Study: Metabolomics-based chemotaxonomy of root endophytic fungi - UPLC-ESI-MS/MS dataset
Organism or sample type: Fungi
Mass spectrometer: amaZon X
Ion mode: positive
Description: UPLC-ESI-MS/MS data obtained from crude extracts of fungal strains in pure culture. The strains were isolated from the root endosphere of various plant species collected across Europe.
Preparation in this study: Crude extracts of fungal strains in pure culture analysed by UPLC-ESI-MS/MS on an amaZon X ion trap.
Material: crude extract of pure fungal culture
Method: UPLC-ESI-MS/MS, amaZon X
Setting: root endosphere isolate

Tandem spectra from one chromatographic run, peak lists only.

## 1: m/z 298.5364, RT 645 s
m/z, Intensity (%)
137.144, 5
172.154, 11
211.022, 23
219.053, 68
268.715, 18
269.061, 9
277.147, 60
279.122, 100

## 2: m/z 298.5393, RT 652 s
m/z, Intensity (%)
163.114, 5
172.209, 52
183.177, 25
199.990, 7
234.147, 8
237.208, 11
255.092, 8
261.178, 21
277.770, 5
279.197, 100
279.866, 34
281.116, 24

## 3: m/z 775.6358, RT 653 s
m/z, Intensity (%)
413.157, 8
430.161, 14
431.162, 16
479.186, 5
493.219, 22
494.222, 8
503.191, 14
515.173, 15
516.227, 6
521.184, 50
522.175, 13
637.178, 15
657.273, 9
658.361, 5
679.237, 44
680.219, 20
715.272, 15
716.227, 5
733.265, 14
734.223, 6
747.304, 100
748.291, 43
757.267, 49
758.268, 21

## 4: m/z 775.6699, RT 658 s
m/z, Intensity (%)
431.164, 7
521.180, 9
595.221, 6
715.232, 4
733.234, 6
747.329, 100
748.261, 45
757.285, 17
758.241, 8

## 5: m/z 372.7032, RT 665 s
m/z, Intensity (%)
120.121, 10
126.115, 5
128.084, 5
129.087, 11
131.047, 9
133.066, 9
172.193, 16
173.101, 7
175.027, 21
187.040, 6
200.945, 7
205.017, 6
219.084, 5
224.000, 7
240.280, 8
247.091, 5
258.991, 32
268.223, 28
271.142, 16
275.053, 6
283.182, 6
294.121, 6
300.234, 10
307.869, 5
311.147, 5
317.246, 6
326.224, 13
328.324, 48
329.116, 6
337.147, 9
338.038, 14
345.135, 6
353.231, 72
354.225, 100
355.211, 35
356.262, 47

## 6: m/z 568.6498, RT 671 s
m/z, Intensity (%)
237.070, 41
237.973, 5
279.113, 44
280.093, 12
314.206, 7
368.332, 6
371.205, 7
396.232, 9
397.227, 23
398.061, 5
414.236, 8
429.388, 7
434.243, 6
441.137, 7
456.426, 6
461.220, 5
463.253, 6
474.288, 100
475.314, 36
476.371, 8
479.134, 8
494.329, 6
508.105, 7
509.319, 6
522.074, 7
525.426, 5
526.200, 9
528.114, 6
531.284, 6
533.257, 6
537.127, 6
549.295, 15
550.368, 22
551.275, 33
552.267, 12
553.364, 21

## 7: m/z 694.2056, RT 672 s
m/z, Intensity (%)
398.268, 20
399.267, 28
408.307, 24
426.016, 37
434.249, 33
439.183, 19
452.314, 100
453.278, 58
493.381, 78
495.262, 32
500.298, 51
505.246, 19
521.255, 68
522.280, 37
523.197, 28
582.351, 24
583.356, 19
587.180, 22
607.155, 19
619.165, 26
646.358, 21
647.308, 27
650.344, 39
659.341, 26
660.320, 28
662.351, 34
663.346, 23
674.023, 27
674.367, 67
675.006, 41
675.413, 70
676.090, 33
676.273, 47
676.475, 32
677.242, 68
682.672, 24

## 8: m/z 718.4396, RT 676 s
m/z, Intensity (%)
448.250, 100
449.223, 21
494.269, 33
495.260, 11

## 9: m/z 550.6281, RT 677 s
m/z, Intensity (%)
171.051, 6
236.069, 100
237.126, 11
238.148, 15
239.025, 7
241.147, 5
294.094, 14
295.001, 4
338.366, 8
341.270, 4
343.073, 6
349.244, 4
362.334, 7
367.898, 5
369.152, 7
398.338, 7
423.490, 5
427.276, 6
433.119, 10
447.084, 5
454.432, 6
455.023, 5
466.124, 5
481.241, 5
491.024, 6
492.241, 7
504.372, 5
506.355, 10
516.929, 7
517.176, 5
518.283, 7
531.320, 20
532.272, 29
533.236, 30
534.265, 28
534.595, 5

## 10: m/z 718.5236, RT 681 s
m/z, Intensity (%)
242.168, 4
448.225, 100
449.244, 19
494.240, 28
495.242, 10

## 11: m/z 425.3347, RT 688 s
m/z, Intensity (%)
281.143, 8
355.225, 11
365.147, 100
366.138, 11
378.231, 4
380.229, 6
383.140, 5
405.420, 6
407.232, 51
408.274, 19
409.289, 5

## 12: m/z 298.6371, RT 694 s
m/z, Intensity (%)
131.108, 28
151.178, 38
168.990, 34
179.084, 19
194.087, 18
199.021, 12
199.988, 10
211.053, 12
224.147, 15
233.145, 13
237.272, 65
243.209, 12
251.204, 55
263.106, 77
270.084, 26
279.214, 100
280.209, 17
281.185, 27
285.146, 18

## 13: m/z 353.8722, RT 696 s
m/z, Intensity (%)
133.053, 5
150.939, 5
152.087, 10
155.098, 8
164.022, 6
171.832, 7
172.102, 16
179.959, 10
185.053, 5
187.084, 6
188.896, 5
191.122, 6
197.106, 9
199.237, 100
200.219, 18
215.023, 11
215.960, 9
221.053, 5
251.085, 6
280.024, 9
285.147, 10
296.163, 5
305.303, 4
306.057, 6
306.357, 7
307.807, 5
320.037, 6
324.278, 6
326.302, 5
330.078, 6
330.782, 6
334.257, 36
334.808, 7
335.235, 7
336.173, 10
337.775, 5

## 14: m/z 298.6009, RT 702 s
m/z, Intensity (%)
111.116, 36
133.106, 24
173.928, 39
184.115, 20
197.178, 52
216.959, 21
218.238, 46
220.147, 64
227.240, 30
241.116, 65
242.209, 35
243.102, 55
255.052, 28
256.249, 22
263.272, 30
266.334, 27
269.897, 21
270.243, 48
279.161, 100
279.335, 85
280.172, 87
282.146, 27
288.084, 53

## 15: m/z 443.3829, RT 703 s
m/z, Intensity (%)
172.224, 23
183.100, 6
271.061, 27
271.991, 4
284.256, 20
311.265, 11
320.263, 6
328.222, 5
354.245, 21
355.244, 8
396.275, 44
397.261, 18
398.248, 11
405.265, 6
408.281, 40
423.352, 40
424.267, 98
424.809, 4
425.244, 22
426.287, 100

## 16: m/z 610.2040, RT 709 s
m/z, Intensity (%)
312.079, 5
330.076, 21
331.048, 4
332.092, 100
333.071, 30

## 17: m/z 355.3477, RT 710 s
m/z, Intensity (%)
135.005, 10
151.116, 7
163.078, 7
165.145, 7
198.115, 6
200.116, 8
203.074, 10
204.007, 21
211.210, 7
245.163, 75
247.087, 8
258.179, 12
262.821, 8
263.203, 100
264.194, 19
265.188, 26
269.053, 8
281.166, 7
281.991, 7
284.709, 7
299.053, 7
308.251, 7
310.126, 8
313.070, 26
319.153, 9
323.108, 8
327.084, 8
332.021, 6
335.177, 18
337.259, 74
338.182, 23
338.361, 16
339.025, 20
339.257, 8
340.709, 9
353.332, 6

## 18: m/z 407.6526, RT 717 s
m/z, Intensity (%)
123.043, 9
149.003, 7
161.117, 4
165.070, 13
191.070, 10
225.049, 40
226.070, 8
239.039, 8
240.064, 4
267.081, 100
268.104, 21
281.130, 19
287.166, 9
295.066, 8
365.198, 48
366.224, 16

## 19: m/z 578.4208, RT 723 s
m/z, Intensity (%)
227.081, 8
260.212, 5
407.264, 100
408.241, 28
533.373, 6
534.498, 7
562.440, 17

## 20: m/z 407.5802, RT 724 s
m/z, Intensity (%)
117.117, 5
165.051, 17
190.949, 15
203.017, 7
225.084, 45
225.991, 5
239.046, 26
251.177, 7
252.188, 8
257.085, 6
264.101, 6
267.075, 100
268.096, 22
273.191, 6
281.142, 19
283.241, 6
287.140, 5
288.155, 5
291.003, 9
295.025, 6
300.937, 9
337.191, 5
348.261, 10
349.149, 8
351.153, 31
361.122, 9
363.153, 6
365.229, 70
380.356, 8
386.803, 7
388.338, 9
389.173, 15
391.367, 15
397.739, 7
401.046, 6
405.402, 7

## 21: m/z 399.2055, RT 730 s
m/z, Intensity (%)
158.110, 11
183.040, 13
184.144, 12
216.118, 17
238.242, 12
240.100, 14
242.089, 25
243.140, 24
251.176, 10
253.143, 16
265.183, 14
266.224, 24
267.230, 12
271.221, 13
273.065, 13
280.237, 11
287.164, 13
292.260, 24
293.222, 17
295.126, 21
296.346, 21
299.228, 15
311.312, 14
312.203, 30
313.194, 35
327.252, 15
341.244, 15
342.210, 38
343.144, 11
353.023, 13
379.286, 74
380.311, 42
381.281, 64
382.250, 24
389.742, 13
397.378, 100

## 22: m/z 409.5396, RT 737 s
m/z, Intensity (%)
147.072, 5
173.155, 5
187.078, 17
199.109, 6
217.175, 9
225.070, 5
237.079, 10
255.084, 7
256.185, 9
257.069, 7
267.147, 17
269.161, 6
279.166, 7
281.118, 9
283.107, 12
285.132, 23
286.149, 10
307.137, 10
311.146, 5
321.178, 12
323.190, 7
325.163, 11
327.161, 7
339.152, 23
340.182, 6
347.227, 6
351.190, 19
352.238, 6
363.219, 8
380.181, 6
381.299, 100
382.269, 26
391.193, 40
391.408, 8
392.260, 22
393.269, 7

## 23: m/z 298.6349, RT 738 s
m/z, Intensity (%)
133.116, 35
137.074, 37
149.021, 30
161.053, 33
163.053, 46
173.086, 43
189.022, 52
198.896, 34
199.154, 29
210.176, 62
211.167, 50
212.240, 45
213.126, 72
215.928, 34
227.178, 97
228.209, 46
237.172, 80
247.302, 31
255.051, 77
263.179, 100
266.317, 55
266.991, 57
268.240, 28
273.709, 79
279.250, 85
280.092, 92
281.116, 88
282.278, 37
296.866, 37

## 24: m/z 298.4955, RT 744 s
m/z, Intensity (%)
102.093, 67
126.020, 24
145.046, 50
148.897, 30
158.022, 26
163.036, 28
173.037, 60
181.116, 20
187.094, 65
187.199, 29
188.084, 16
195.107, 100
199.176, 33
202.147, 22
223.084, 62
227.084, 39
229.147, 28
237.067, 41
240.930, 60
241.990, 40
252.147, 17
253.147, 19
254.959, 17
271.022, 63
276.866, 63
279.099, 88
281.272, 58
282.272, 27

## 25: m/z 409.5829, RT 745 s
m/z, Intensity (%)
177.184, 9
183.083, 16
187.137, 20
197.112, 14
215.127, 11
238.294, 17
239.020, 10
254.072, 32
255.042, 13
256.319, 56
257.243, 11
264.964, 11
267.132, 30
269.062, 25
281.133, 10
283.060, 19
284.169, 10
285.217, 33
286.136, 14
295.152, 14
296.200, 17
307.163, 14
311.160, 19
323.236, 15
325.196, 16
333.243, 11
339.250, 25
349.265, 15
351.166, 16
363.215, 29
381.274, 48
390.303, 11
390.836, 11
391.231, 100
392.371, 76
393.263, 86

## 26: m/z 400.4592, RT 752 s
m/z, Intensity (%)
140.985, 6
145.104, 5
157.065, 27
169.051, 5
172.182, 100
173.110, 12
183.057, 4
201.080, 49
202.034, 5
211.130, 12
226.126, 4
278.204, 4
292.197, 6
294.219, 25
381.346, 6
382.400, 22
383.255, 7

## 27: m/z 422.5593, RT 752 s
m/z, Intensity (%)
157.115, 10
195.178, 18
239.065, 24
249.084, 9
250.159, 10
254.272, 20
264.041, 22
281.190, 14
282.085, 11
287.022, 20
290.054, 29
300.272, 12
313.022, 13
313.247, 44
314.310, 10
333.397, 19
335.209, 10
337.239, 16
339.084, 20
343.272, 12
349.112, 25
361.185, 12
375.178, 16
378.171, 13
380.212, 20
386.817, 18
392.272, 10
395.366, 12
402.868, 11
403.137, 25
404.190, 100
405.222, 76
406.181, 34
406.410, 12
407.335, 11
411.991, 10

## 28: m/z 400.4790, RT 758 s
m/z, Intensity (%)
128.038, 5
157.068, 29
169.068, 10
172.161, 100
187.147, 5
201.062, 26
211.079, 6
212.041, 7
217.148, 9
218.018, 9
229.012, 16
236.170, 5
240.181, 6
255.215, 5
283.268, 9
292.263, 31
294.225, 95
296.126, 9
299.089, 7
311.186, 12
312.206, 6
315.261, 5
322.330, 6
328.308, 9
330.171, 64
339.121, 9
355.111, 8
356.288, 6
368.176, 6
372.280, 9
381.327, 24
382.323, 64
383.185, 10
383.369, 5
384.166, 16
398.357, 5

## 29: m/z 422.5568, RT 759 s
m/z, Intensity (%)
176.928, 15
184.882, 41
223.053, 15
239.062, 16
253.164, 40
254.174, 17
266.169, 20
284.226, 28
293.052, 24
309.035, 29
316.258, 32
319.281, 23
321.037, 28
324.385, 28
335.133, 16
337.104, 15
348.118, 25
354.113, 28
363.202, 18
367.338, 20
375.119, 18
377.331, 22
378.352, 33
379.170, 38
380.375, 23
387.194, 22
390.226, 24
393.272, 18
396.347, 34
403.052, 25
403.366, 47
404.105, 43
405.281, 61
406.070, 20
406.455, 100
413.205, 21

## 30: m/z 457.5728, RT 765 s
m/z, Intensity (%)
212.243, 28
213.261, 4
366.397, 100
367.407, 22

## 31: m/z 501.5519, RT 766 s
m/z, Intensity (%)
278.205, 12
327.264, 8
332.260, 8
337.164, 8
345.251, 7
346.137, 25
347.168, 8
349.259, 9
369.086, 9
382.084, 7
414.200, 7
419.160, 12
421.148, 11
425.269, 9
429.469, 7
431.333, 11
436.089, 8
443.294, 7
444.295, 10
454.079, 8
456.179, 7
461.170, 9
465.335, 12
468.381, 11
472.178, 7
473.265, 10
474.349, 8
475.403, 7
480.121, 12
482.354, 100
483.313, 69
484.344, 33
485.335, 33
490.709, 8
491.708, 7
492.240, 10

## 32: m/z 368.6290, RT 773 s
m/z, Intensity (%)
105.022, 19
135.053, 14
145.080, 39
147.084, 27
147.959, 25
171.107, 35
173.153, 57
179.209, 16
182.085, 23
185.991, 46
197.959, 16
198.247, 14
205.205, 64
209.084, 21
213.052, 16
215.022, 16
227.145, 20
241.240, 29
242.084, 16
245.303, 17
255.209, 24
266.303, 24
268.991, 52
277.834, 12
295.928, 15
299.163, 52
323.178, 20
324.231, 64
336.193, 27
339.209, 25
340.178, 16
341.147, 32
342.259, 100
349.084, 21
349.424, 35
350.113, 49

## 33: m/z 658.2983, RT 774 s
m/z, Intensity (%)
487.327, 100
488.315, 25
562.489, 19
563.495, 6
638.289, 4
639.185, 5
640.346, 4

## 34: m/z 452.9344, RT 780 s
m/z, Intensity (%)
184.232, 9
309.162, 11
310.346, 8
312.348, 100
313.335, 19
314.343, 4
325.055, 5
410.255, 7
411.168, 11
413.236, 11

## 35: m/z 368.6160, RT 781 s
m/z, Intensity (%)
148.897, 7
149.088, 9
177.149, 6
194.898, 13
199.968, 8
209.022, 9
213.022, 7
214.044, 9
217.085, 8
229.116, 5
241.053, 20
252.814, 9
263.178, 7
269.240, 12
271.303, 10
281.091, 15
296.272, 9
311.068, 6
322.303, 7
323.238, 50
324.351, 100
327.171, 13
333.173, 9
336.206, 25
340.119, 9
345.084, 11
346.091, 11
349.278, 19
350.195, 8
353.053, 14
354.178, 9

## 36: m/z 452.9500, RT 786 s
m/z, Intensity (%)
295.105, 7
309.135, 15
310.382, 9
312.363, 100
313.350, 19
325.124, 12
410.237, 6
411.128, 16
413.155, 12
431.149, 5
431.739, 6
432.110, 6
433.395, 6
434.497, 4
435.214, 5

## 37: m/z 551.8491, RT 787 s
m/z, Intensity (%)
380.300, 100
381.279, 31
400.296, 36
479.296, 4
533.387, 8

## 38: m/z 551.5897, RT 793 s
m/z, Intensity (%)
225.032, 12
255.106, 33
301.062, 12
310.156, 15
337.119, 11
353.350, 19
379.371, 11
380.279, 100
381.264, 31
397.221, 12
399.305, 10
400.249, 13
419.314, 23
420.242, 17
421.307, 14
425.157, 13
438.182, 18
439.304, 10
441.309, 11
446.262, 10
452.352, 11
467.413, 10
481.260, 10
489.307, 11
490.176, 15
506.278, 10
507.099, 15
508.195, 26
509.159, 14
516.273, 17
524.508, 17
532.289, 27
532.896, 17
533.289, 29
534.403, 36
535.427, 16

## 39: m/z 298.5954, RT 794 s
m/z, Intensity (%)
117.005, 29
129.053, 32
143.084, 54
145.073, 96
159.052, 42
172.897, 46
173.212, 26
177.060, 77
183.061, 41
186.981, 40
197.099, 68
199.126, 24
201.031, 23
211.147, 34
213.216, 100
217.053, 44
225.025, 32
227.178, 84
229.118, 53
239.084, 39
241.168, 46
242.053, 73
256.112, 28
269.147, 40
270.329, 40
278.240, 28
279.212, 74
281.195, 25
282.241, 53

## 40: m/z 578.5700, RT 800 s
m/z, Intensity (%)
305.107, 7
337.054, 4
355.112, 16
356.111, 6
364.088, 4
365.113, 8
379.154, 14
380.175, 6
381.125, 4
397.189, 5
407.128, 15
423.204, 13
447.225, 4
460.323, 12
473.210, 12
474.241, 12
475.273, 6
487.295, 8
536.374, 7
549.266, 7
550.306, 100
551.315, 37
552.292, 10
560.331, 9
561.357, 4
562.415, 9
